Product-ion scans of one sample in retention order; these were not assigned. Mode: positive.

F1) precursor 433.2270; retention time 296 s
   mass/charge     norm. int.
       111.043             13
       129.060              4
       155.070            100
       156.073             13
       173.081             31
       199.099              4
       217.106             41
       218.107              5
       249.050              6
       261.136              9
       342.145              5
       345.151             10
       389.162              9
       389.187             32
       390.108              5
       390.179              8
       390.196              3
       397.094              3

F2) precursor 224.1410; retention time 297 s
   mass/charge     norm. int.
        60.079              3
        79.055             10
        93.071             36
        94.072              3
        97.968              5
       101.950             15
       119.050              5
       121.065             31
       122.070              4
       137.965              4
       141.937              3
       141.958              4
       165.056            100
       166.058              9

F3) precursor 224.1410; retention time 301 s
   mass/charge     norm. int.
        79.054              7
        93.070             30
        97.969              8
       101.950             27
       119.047              6
       121.065             28
       141.961              5
       165.056            100
       166.057              8

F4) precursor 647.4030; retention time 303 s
   mass/charge     norm. int.
       453.337            100
       454.341             34
       455.344              5

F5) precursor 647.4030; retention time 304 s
   mass/charge     norm. int.
       453.336            100
       454.340             39
       455.341              7

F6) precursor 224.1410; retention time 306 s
   mass/charge     norm. int.
        79.055             12
        93.070             29
        97.969              5
        99.970              3
       101.951             18
       121.065             32
       141.960              4
       165.055            100
       166.059              9

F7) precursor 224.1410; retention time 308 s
   mass/charge     norm. int.
        79.055              9
        91.055              4
        93.071             32
        97.968              5
       101.950             23
       119.052              4
       121.066             28
       137.964              4
       138.972              5
       141.960              4
       165.055            100
       166.059              7
       182.961              4

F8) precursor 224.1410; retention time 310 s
   mass/charge     norm. int.
        58.064              3
        79.055              7
        93.071             28
        97.969              7
       101.951             26
       119.047              5
       121.066             30
       138.972              4
       141.935              4
       165.055            100
       166.058             12
       182.964              6
       187.130              7

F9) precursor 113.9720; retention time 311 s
   mass/charge     norm. int.
        58.064             51
        59.073             28
        75.019             22
        77.038            100
        79.944             18
        81.999             12
        90.043             12

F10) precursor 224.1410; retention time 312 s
   mass/charge     norm. int.
        60.081              4
        79.053             10
        93.070             32
        97.966              3
        99.970              4
       101.950             29
       121.065             27
       122.067              5
       138.972              5
       141.957              4
       165.055            100
       166.056              8
       166.067              6
       169.119              4
       182.126              4
       187.131             42

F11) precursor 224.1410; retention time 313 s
   mass/charge     norm. int.
        58.065              5
        60.081              4
        79.055              8
        93.070             35
        97.946              3
        97.971              7
       101.951             21
       119.051              5
       121.066             32
       141.957              4
       142.975              5
       165.056            100
       166.059             10
       182.966              3
       187.130             13

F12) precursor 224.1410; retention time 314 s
   mass/charge     norm. int.
        60.081              3
        79.054              8
        93.070             26
        97.970              3
       101.951             20
       119.052              4
       121.065             30
       137.965              3
       138.974              4
       165.056            100
       166.059              8

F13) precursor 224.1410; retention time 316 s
   mass/charge     norm. int.
        79.055             10
        91.053              3
        93.070             37
        94.073              3
        95.087              5
        97.968              5
        99.968              5
       101.950             22
       119.051              6
       121.065             34
       138.972              3
       165.055            100
       166.059             13
       175.149              3
       182.963              4

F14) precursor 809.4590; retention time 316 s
   mass/charge     norm. int.
       439.358            100
       440.361             33
       441.364              6
       457.367              6
       633.396             16
       634.401              5

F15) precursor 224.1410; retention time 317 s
   mass/charge     norm. int.
        79.054              8
        93.070             37
        94.074              4
        95.087              5
        97.970              5
        99.969              3
       101.950             20
       109.099              4
       121.065             31
       122.067              3
       137.964              3
       165.055            100
       166.057             11
       193.161              4

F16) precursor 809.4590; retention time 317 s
   mass/charge     norm. int.
       249.176              3
       439.356            100
       440.360             32
       441.362              8
       457.374              3
       633.402             15
       634.401              5

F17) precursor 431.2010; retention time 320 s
   mass/charge     norm. int.
       150.028             64
       151.055             70
       173.146            100
       187.005             57
       213.098             88
       225.106             62
       243.139             81
       245.111             61
       262.078             61
       309.203             56
       311.145             82
       311.170             65
       332.228             56
       337.072             60
       339.256             65
       350.096             61
       374.103             62
       382.170             55
       393.297            100
       397.090             82
       404.224             60
       416.127             61

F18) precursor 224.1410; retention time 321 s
   mass/charge     norm. int.
        58.065              4
        79.055             11
        81.070              3
        91.054              5
        93.070             34
        95.087              4
        97.970              7
       101.951             25
       109.101              5
       119.049              6
       121.065             29
       142.977              4
       165.055            100
       166.062              9

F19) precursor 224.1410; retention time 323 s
   mass/charge     norm. int.
        58.066              4
        79.054              8
        83.086              4
        93.070             32
        97.969              5
       101.951             20
       109.102              6
       119.049              5
       121.066             24
       137.967              4
       138.972              4
       142.978              4
       165.055            100
       166.059              9
       175.150              7
       182.961              3
       207.030              5

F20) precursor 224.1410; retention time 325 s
   mass/charge     norm. int.
        60.081              6
        79.055              8
        93.070             34
       100.113              3
       101.949             22
       119.049              7
       121.066             31
       122.070              3
       137.962              3
       138.970              3
       141.958              6
       142.974              4
       165.055            100
       166.058             11
       167.002              6
       182.962              4
       185.012              7
       207.032              8

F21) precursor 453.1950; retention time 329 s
   mass/charge     norm. int.
       111.044              4
       149.022              7
       155.071            100
       156.072              7
       193.049             34
       194.053              7
       237.076             57
       238.075              6
       281.102             24
       282.105              4
       347.113              4
       365.123             17
       391.142              3
       409.150             80
       410.154             19
       411.157              3
       413.270              4

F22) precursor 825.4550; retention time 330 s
   mass/charge     norm. int.
        85.027              8
       141.019             20
       159.029             23
       177.039             19
       189.165              6
       203.181              6
       207.175              8
       249.183              7
       261.183              6
       317.050             17
       329.245              5
       335.062              9
       353.074             16
       397.310             10
       409.348             26
       410.348              9
       437.342            100
       438.343             32
       455.352             97
       456.357             36
       457.363              5
       613.373             10

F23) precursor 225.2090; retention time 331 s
   mass/charge     norm. int.
        83.086              9
        93.071              5
       100.112            100
       101.116              6
       101.951              4
       143.118             31
       144.123              4
       165.055             11

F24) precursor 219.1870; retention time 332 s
   mass/charge     norm. int.
        58.065              4
        81.074              4
        91.057              4
       107.082              4
       118.921              6
       119.050             22
       128.058              6
       135.043              6
       136.932             52
       154.945              6
       163.039             26
       178.122             22
       179.120              5
       203.143            100
       204.144             17

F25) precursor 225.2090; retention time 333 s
   mass/charge     norm. int.
        61.039              4
        83.086             10
       100.113            100
       101.116              6
       143.119             31
       144.121              4
       165.055              7

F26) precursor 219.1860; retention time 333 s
   mass/charge     norm. int.
        58.066              8
        91.055             15
        92.052              7
        93.070              8
       118.922             12
       119.048             51
       122.104              7
       128.059              6
       136.932            100
       142.066              6
       159.081              6
       159.115              6
       161.092              5
       161.134             10
       163.037             10
       177.057              5
       178.123             48
       179.111              7
       203.144             60
       204.143             15
       205.091              6
       207.031              9

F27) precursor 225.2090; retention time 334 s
   mass/charge     norm. int.
        79.056              6
        83.085             14
        93.070             17
       100.113            100
       101.117              9
       101.950             14
       121.066             15
       143.119             34
       165.056             44
       166.057              7

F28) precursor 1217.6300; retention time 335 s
   mass/charge     norm. int.
       159.029             25
       163.064             82
       273.050             17
       295.104             30
       309.083             34
       321.082             26
       321.097             18
       339.092            100
       407.330             35
       419.330             43
       420.332             27
       425.338             21
       437.339             62
       439.359             21
       455.353             27
       479.357             28
       489.379             23
       497.360             43
       498.366             28
       507.383             33
       515.375             30
       673.409             26

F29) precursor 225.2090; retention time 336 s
   mass/charge     norm. int.
        58.065              4
        60.081              5
        77.038              4
        79.054             11
        83.086             20
        93.071             35
        99.970              8
       100.113            100
       101.116              8
       101.950             41
       119.049              4
       121.065             29
       122.070              5
       142.977              5
       143.118             33
       165.056             87
       166.058             18

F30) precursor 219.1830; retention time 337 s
   mass/charge     norm. int.
        91.054             12
        92.050             13
        93.070              5
        96.091              5
       118.919              9
       119.051             36
       121.103              6
       135.043             21
       136.933            100
       142.062              9
       147.952              6
       161.062              5
       163.022              6
       163.036             33
       178.124             77
       179.124              8
       203.087              6
       203.151              8
       204.154              5
       205.096              7
       205.161              5
       207.032              7

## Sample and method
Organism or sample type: Camellia sinensis
Material: green tea
Project: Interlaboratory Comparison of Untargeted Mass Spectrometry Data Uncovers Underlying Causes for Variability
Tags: natural products, green tea, comparison
